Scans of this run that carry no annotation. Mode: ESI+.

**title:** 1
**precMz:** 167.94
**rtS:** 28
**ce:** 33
#m/e | height
149.93 | 999
151.05 | 716
149.06 | 441
120.94 | 366
139.95 | 163
121.93 | 142
139.16 | 140
123.10 | 97
134.82 | 63
83.82 | 38
167.94 | 37
124.89 | 32
84.89 | 31
132.04 | 30
141.00 | 29
131.12 | 27
107.00 | 27
120.08 | 26
109.04 | 24
136.04 | 24
111.14 | 22

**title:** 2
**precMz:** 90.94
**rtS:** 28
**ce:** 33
#m/e | height
90.83 | 999
72.85 | 103
61.92 | 46

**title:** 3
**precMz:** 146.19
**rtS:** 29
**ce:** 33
#m/e | height
128.97 | 999
71.87 | 454
74.86 | 260
112.03 | 125
146.11 | 61
57.83 | 31
126.96 | 28

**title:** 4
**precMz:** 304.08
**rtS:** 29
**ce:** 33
#m/e | height
286.74 | 999
199.12 | 176

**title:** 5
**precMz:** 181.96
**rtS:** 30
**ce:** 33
#m/e | height
133.96 | 999
132.88 | 476
135.00 | 404
163.85 | 187
163.22 | 108
135.99 | 54
165.03 | 35
161.93 | 34
160.72 | 21
149.01 | 20

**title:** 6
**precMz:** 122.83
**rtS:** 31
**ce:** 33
#m/e | height
104.84 | 999
123.01 | 342

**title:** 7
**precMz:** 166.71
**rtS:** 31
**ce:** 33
#m/e | height
148.80 | 999
134.88 | 131
120.93 | 60
167.03 | 59
138.93 | 48
123.04 | 33
166.32 | 29
138.06 | 20

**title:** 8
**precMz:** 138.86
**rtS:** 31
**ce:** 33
#m/e | height
120.99 | 999
139.07 | 470
129.60 | 426
120.06 | 271
92.91 | 253
110.84 | 100
68.97 | 67
109.94 | 53
97.11 | 51
95.07 | 51
108.92 | 47
94.14 | 46
122.14 | 36
100.92 | 34
82.89 | 34
126.96 | 27
130.57 | 23
80.81 | 23

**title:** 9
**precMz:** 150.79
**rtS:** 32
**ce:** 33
#m/e | height
132.83 | 999
150.92 | 60
123.08 | 24

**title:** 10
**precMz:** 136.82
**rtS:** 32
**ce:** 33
#m/e | height
136.95 | 999
117.91 | 649
93.00 | 318
118.93 | 172
108.83 | 140
108.00 | 92
88.71 | 74
89.89 | 72
94.97 | 68
117.04 | 55
104.05 | 41
80.93 | 26
102.91 | 18

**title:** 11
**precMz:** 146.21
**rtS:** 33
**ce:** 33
#m/e | height
129.01 | 999
71.83 | 462
74.87 | 256
112.11 | 136
114.87 | 76
145.99 | 53
57.91 | 30
100.93 | 22

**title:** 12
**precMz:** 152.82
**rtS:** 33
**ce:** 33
#m/e | height
133.78 | 999
134.89 | 360
124.01 | 55
152.86 | 46
124.98 | 36
108.92 | 28
135.91 | 27
106.99 | 27
107.87 | 22

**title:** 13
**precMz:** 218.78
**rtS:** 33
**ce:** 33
#m/e | height
200.93 | 999
218.81 | 459

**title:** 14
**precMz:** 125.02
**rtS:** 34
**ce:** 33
#m/e | height
106.85 | 999
124.95 | 919
84.86 | 454
92.79 | 88
80.94 | 58
107.91 | 42
109.18 | 39
114.63 | 38
96.56 | 37
93.81 | 36
81.74 | 23
111.13 | 20

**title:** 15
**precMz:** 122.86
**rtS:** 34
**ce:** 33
#m/e | height
104.76 | 999
122.98 | 49

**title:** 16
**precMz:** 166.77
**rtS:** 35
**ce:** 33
#m/e | height
148.86 | 999
134.76 | 141
166.82 | 67
120.93 | 33
123.10 | 32
139.05 | 31

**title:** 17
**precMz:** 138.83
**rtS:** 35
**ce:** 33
#m/e | height
120.93 | 999
129.62 | 645
92.74 | 540
139.05 | 442
119.78 | 152
94.91 | 127
109.94 | 84
111.04 | 75
93.92 | 62
68.81 | 57
109.01 | 46
82.95 | 36
97.02 | 34
121.73 | 25
100.83 | 23
98.69 | 21

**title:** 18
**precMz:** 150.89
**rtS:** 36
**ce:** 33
#m/e | height
132.72 | 999
150.83 | 90

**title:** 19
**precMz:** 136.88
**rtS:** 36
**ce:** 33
#m/e | height
118.83 | 999
136.96 | 860
117.97 | 627
92.96 | 290
108.94 | 144
94.82 | 135
80.88 | 81
90.85 | 74
107.93 | 63
89.79 | 56
115.66 | 49
117.05 | 49
99.85 | 47
102.94 | 36
103.95 | 33
100.91 | 29
109.95 | 22

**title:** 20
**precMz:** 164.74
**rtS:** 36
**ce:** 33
#m/e | height
146.96 | 999
132.92 | 385
102.03 | 289
131.85 | 275
130.79 | 158
145.94 | 127
164.89 | 107
107.00 | 90
106.02 | 58
117.90 | 30
137.01 | 26
148.82 | 24
136.24 | 23
123.13 | 22
119.00 | 21

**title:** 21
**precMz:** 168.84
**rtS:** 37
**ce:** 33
#m/e | height
122.81 | 999
141.06 | 27

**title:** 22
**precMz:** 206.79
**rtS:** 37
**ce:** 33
#m/e | height
122.74 | 999

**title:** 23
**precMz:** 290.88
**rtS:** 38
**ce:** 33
#m/e | height
206.92 | 999

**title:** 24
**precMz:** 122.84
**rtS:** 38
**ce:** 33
#m/e | height
122.91 | 999

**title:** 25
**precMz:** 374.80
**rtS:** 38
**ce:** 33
#m/e | height
290.79 | 999

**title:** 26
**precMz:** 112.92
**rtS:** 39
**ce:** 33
#m/e | height
112.66 | 999
80.87 | 1
83.93 | 1

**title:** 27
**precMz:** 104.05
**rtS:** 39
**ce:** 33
#m/e | height
104.02 | 999

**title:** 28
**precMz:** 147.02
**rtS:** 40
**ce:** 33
#m/e | height
129.89 | 999

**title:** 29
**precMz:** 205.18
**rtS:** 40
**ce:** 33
#m/e | height
187.04 | 999
170.02 | 432
186.27 | 189
169.12 | 66
187.98 | 49

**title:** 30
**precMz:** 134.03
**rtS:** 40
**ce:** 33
#m/e | height
115.84 | 999
87.90 | 284
86.87 | 192
133.94 | 79
73.89 | 30

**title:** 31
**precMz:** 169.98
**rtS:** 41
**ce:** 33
#m/e | height
151.95 | 999
77.76 | 354
151.06 | 330
141.12 | 242
73.95 | 95
88.98 | 86
123.00 | 79
170.23 | 72
141.99 | 66
152.96 | 65
101.84 | 60
134.06 | 54
87.98 | 48
132.99 | 45
124.12 | 38
71.84 | 36
106.92 | 36
150.33 | 32
156.03 | 29
78.90 | 27
124.93 | 25
109.03 | 20

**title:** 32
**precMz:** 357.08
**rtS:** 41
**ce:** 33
#m/e | height
339.20 | 999
338.33 | 307
169.99 | 57
340.20 | 22

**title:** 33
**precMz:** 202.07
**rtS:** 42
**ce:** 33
#m/e | height
183.14 | 999
185.16 | 907
184.23 | 777
170.05 | 288
175.06 | 271
173.23 | 235
169.22 | 201
156.03 | 184
145.15 | 175
155.13 | 164
182.43 | 149
159.15 | 145
165.06 | 140
157.16 | 126
174.19 | 125
131.03 | 117
172.37 | 104
154.10 | 100
110.87 | 88
166.11 | 87
188.16 | 87
129.00 | 84
102.92 | 84
142.93 | 84
113.02 | 83
126.79 | 80
186.22 | 72
158.24 | 64

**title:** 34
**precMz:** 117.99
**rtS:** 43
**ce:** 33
#m/e | height
117.91 | 999
99.94 | 89
101.05 | 13
99.00 | 10

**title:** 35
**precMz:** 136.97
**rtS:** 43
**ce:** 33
#m/e | height
118.87 | 999
90.84 | 350
108.89 | 157
137.18 | 121
108.11 | 27
92.87 | 20

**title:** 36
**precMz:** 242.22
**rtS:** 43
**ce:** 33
#m/e | height
79.85 | 999

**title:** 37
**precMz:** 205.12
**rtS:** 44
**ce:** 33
#m/e | height
187.09 | 999
170.14 | 313
186.03 | 140
169.32 | 80
187.92 | 42

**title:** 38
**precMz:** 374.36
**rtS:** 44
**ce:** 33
#m/e | height
339.23 | 999
338.32 | 350
169.85 | 96
356.93 | 63
356.01 | 46

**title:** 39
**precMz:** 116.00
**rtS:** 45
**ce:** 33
#m/e | height
115.87 | 999
69.85 | 364
96.98 | 9

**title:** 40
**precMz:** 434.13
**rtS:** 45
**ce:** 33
#m/e | height
416.99 | 999
255.05 | 630
416.34 | 318
163.03 | 22

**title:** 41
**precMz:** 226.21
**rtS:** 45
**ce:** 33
#m/e | height
123.99 | 999
102.95 | 194
124.91 | 63
84.93 | 20

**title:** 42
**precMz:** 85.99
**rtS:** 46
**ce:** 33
#m/e | height
85.96 | 999
85.09 | 18

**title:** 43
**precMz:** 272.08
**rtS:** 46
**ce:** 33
#m/e | height
254.87 | 999

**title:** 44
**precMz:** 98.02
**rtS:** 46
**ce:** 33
#m/e | height
97.95 | 999
96.94 | 14

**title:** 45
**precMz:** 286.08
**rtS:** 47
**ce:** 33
#m/e | height
123.94 | 999
251.05 | 72
269.16 | 38

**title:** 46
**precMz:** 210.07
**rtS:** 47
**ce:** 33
#m/e | height
193.03 | 999

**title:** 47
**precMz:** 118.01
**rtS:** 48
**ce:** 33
#m/e | height
100.98 | 999
118.00 | 765
100.12 | 212

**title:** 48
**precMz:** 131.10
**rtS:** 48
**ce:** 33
#m/e | height
113.94 | 999
130.98 | 178

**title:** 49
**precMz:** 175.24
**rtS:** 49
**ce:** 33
#m/e | height
111.89 | 999
128.02 | 857
129.05 | 757
157.08 | 290
83.88 | 162
158.10 | 51
130.05 | 45
112.83 | 43
156.33 | 34
114.92 | 32
115.93 | 24

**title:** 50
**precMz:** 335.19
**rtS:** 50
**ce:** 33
#m/e | height
122.94 | 999

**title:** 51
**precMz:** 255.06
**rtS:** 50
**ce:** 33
#m/e | height
122.86 | 999

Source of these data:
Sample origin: Nicotiana tabacum
Material: leaf
Method: LC-MS positive ion mode, Thermo LTQ
Strain: White Burley
Dataset: M-CMV infected Nicotiana tabacum
